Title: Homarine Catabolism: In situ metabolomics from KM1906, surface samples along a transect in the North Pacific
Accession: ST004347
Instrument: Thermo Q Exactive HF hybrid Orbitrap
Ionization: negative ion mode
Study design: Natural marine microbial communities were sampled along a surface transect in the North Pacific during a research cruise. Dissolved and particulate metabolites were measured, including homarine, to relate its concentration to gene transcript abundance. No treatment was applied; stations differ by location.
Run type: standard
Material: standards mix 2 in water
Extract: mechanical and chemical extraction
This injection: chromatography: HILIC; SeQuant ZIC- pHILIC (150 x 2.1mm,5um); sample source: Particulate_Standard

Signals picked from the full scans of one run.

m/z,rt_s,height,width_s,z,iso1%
150.970,849,1.1e5,12,-,-
337.906,849,9.9e4,16,-,-
218.944,849,9.6e4,18,-,-
114.018,849,7.7e4,13,-,-
356.889,849,6.1e4,7,-,-
283.630,849,5.4e4,20,-,-
131.035,850,3.3e5,18,-,-
120.056,850,3.1e5,15,-,-
148.051,850,3.1e5,6,-,-
65.013,850,2.8e5,6,-,-
157.051,850,2.6e5,9,-,-
171.067,850,2.6e5,9,-,-
130.040,850,2.5e5,10,-,-
122.035,850,2.4e5,8,-,-
118.040,850,2.4e5,6,-,-
105.045,850,2.4e5,12,-,-
136.051,850,2.3e5,14,-,-
186.078,850,1.8e5,15,-,-
107.024,850,1.8e5,8,-,-
175.061,850,1.8e5,6,-,-
90.009,850,1.8e5,7,-,-
124.051,850,1.6e5,13,-,-
121.040,850,1.5e5,10,-,-
93.008,850,1.5e5,9,-,-
110.035,850,1.4e5,15,-,-
137.035,850,1.3e5,25,-,-
189.077,850,1.3e5,17,-,-
162.066,850,1.2e5,8,-,-
198.078,850,1.1e5,17,-,-
160.051,850,1.1e5,8,-,-
119.024,850,8.0e4,9,-,-
202.073,850,7.8e4,11,-,-
161.045,850,7.8e4,12,-,-
227.057,850,7.8e4,8,-,-
103.002,850,5.6e4,15,-,-
271.925,851,1.7e5,9,-,-
633.126,851,1.4e5,14,-,-
289.949,851,1.3e5,11,-,-
290.946,851,9.0e4,9,-,-
365.931,851,7.8e4,13,-,-
